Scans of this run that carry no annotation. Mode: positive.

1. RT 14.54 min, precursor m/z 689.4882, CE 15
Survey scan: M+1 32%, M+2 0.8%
133.0870:81 147.1212:61 157.0670:41 166.0649:51 182.0598:66 184.0733:999 185.0740:80 185.0804:51 216.1284:49 229.0839:45 231.1945:57 283.2608:91 284.2712:51 285.2625:42 295.2719:44 309.2784:563 310.2841:174 311.2891:162 352.1432:65 357.1403:106 357.1489:100 358.1481:61 361.3562:42 415.3017:50 435.3033:44 437.2229:55 447.2995:66 464.3303:42 510.2087:84 510.4539:40 538.4927:69 569.3553:48 619.5649:43 671.1574:57 675.7527:42 689.4944:89

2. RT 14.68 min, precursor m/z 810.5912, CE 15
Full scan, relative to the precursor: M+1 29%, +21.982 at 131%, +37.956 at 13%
125.0003:80 184.0733:999 185.0766:118 810.5909:124

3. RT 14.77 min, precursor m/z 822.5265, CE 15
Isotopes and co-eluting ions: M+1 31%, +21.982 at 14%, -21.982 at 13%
124.9997:45 162.9565:53 184.0734:836 185.0769:92 638.4492:37 638.4631:81 639.4559:38 643.4676:67 761.4457:178 762.4502:926 763.4511:782 764.4542:203 765.4541:43 765.4745:44 765.4894:46 767.4562:37 820.5179:147 822.5275:999

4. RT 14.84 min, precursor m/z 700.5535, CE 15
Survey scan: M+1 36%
184.0737:999 427.3030:66 439.1999:44 495.2596:41 537.4883:85

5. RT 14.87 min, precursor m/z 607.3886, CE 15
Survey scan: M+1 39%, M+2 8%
251.0465:52 327.0770:624 328.0808:110 383.1396:415 384.1422:94 439.2013:611 440.2055:148 495.2636:999 496.2671:314 497.2705:50 551.3262:295 552.3290:112 607.3882:91

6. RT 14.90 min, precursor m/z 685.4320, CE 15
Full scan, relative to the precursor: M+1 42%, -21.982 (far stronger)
685.4323:999

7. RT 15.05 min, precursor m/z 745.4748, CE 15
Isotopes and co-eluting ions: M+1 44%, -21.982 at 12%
124.9998:69 146.9823:65 184.0736:999 185.0769:94 313.2744:49 621.4827:512 622.4851:229 745.4694:237

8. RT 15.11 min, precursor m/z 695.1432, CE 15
102.0682:198 133.0862:441 147.0651:176 184.0672:132 207.0320:739 215.1262:144 221.0805:254 221.0869:387 223.0802:137 225.0451:126 267.0038:396 281.0505:577 282.0500:161 299.2587:155 309.2809:579 311.2833:138 311.2952:899 341.0164:939 343.0205:213 355.0724:415 397.2893:221 409.2983:158 411.3080:229 423.3052:468 425.3253:999 425.3335:238 429.0917:191 439.3427:377 451.3423:381 453.3530:365 513.3896:156 517.1566:248 521.4612:224 537.8519:140 549.4808:149 638.4548:170

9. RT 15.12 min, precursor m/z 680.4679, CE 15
147.0668:207 149.0450:83 207.0323:277 221.0836:408 225.0435:84 266.9986:257 281.0508:243 324.9850:166 341.0162:999 355.0690:313 359.0270:76 400.9755:55 400.9843:130 429.0869:465

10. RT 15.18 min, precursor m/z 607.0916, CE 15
102.0685:124 111.0742:55 113.0604:50 117.0894:65 124.0810:89 124.0845:69 133.0863:528 177.1109:295 221.0813:65 266.9996:137 277.2184:53 281.0493:124 295.2249:109 327.0763:702 327.0830:193 328.0768:97 352.3163:55 355.0679:88 377.2118:69 383.1340:170 383.1411:286 384.1406:65 384.1482:63 400.9910:50 421.2416:75 439.2019:623 440.1985:61 440.2073:208 495.2625:999 495.2741:346 496.2687:468 497.2705:78 551.3173:77 551.3300:270 552.3226:105 552.3392:55

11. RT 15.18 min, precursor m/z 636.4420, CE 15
107.0848:117 133.0884:130 135.0641:109 135.1155:167 147.1155:120 160.0891:97 171.1431:109 194.0234:103 207.0303:89 219.1738:101 238.9722:117 252.2357:169 253.0224:107 259.1699:85 260.1643:98 263.2323:115 267.0328:332 271.9940:85 281.2469:97 282.1924:136 282.2819:111 283.2610:495 304.9991:138 310.2762:103 311.2870:297 311.2950:999 312.2949:95 312.3121:91 337.0226:122 352.3182:85 354.2947:99 461.2565:96 524.2352:97 525.1720:145 525.1865:181 581.2426:215

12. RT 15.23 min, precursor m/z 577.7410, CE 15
102.0700:65 104.1072:132 121.0645:60 121.1029:64 133.0858:637 144.0714:63 151.1512:72 155.0082:127 177.1105:212 183.1117:78 184.0724:999 195.0094:150 198.9748:71 210.0169:82 252.0099:70 252.9785:78 264.2695:71 283.0572:67 284.2965:104 297.1678:64 337.2715:63 337.2834:77 341.3064:68 353.3940:74 377.2108:96 400.9855:61 401.9832:106 474.9976:63 485.3423:77 487.2040:72 488.2203:117 517.2983:68 526.2922:64 560.3923:97 560.5621:65 573.2474:85

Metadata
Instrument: Waters SYNAPT G2-S
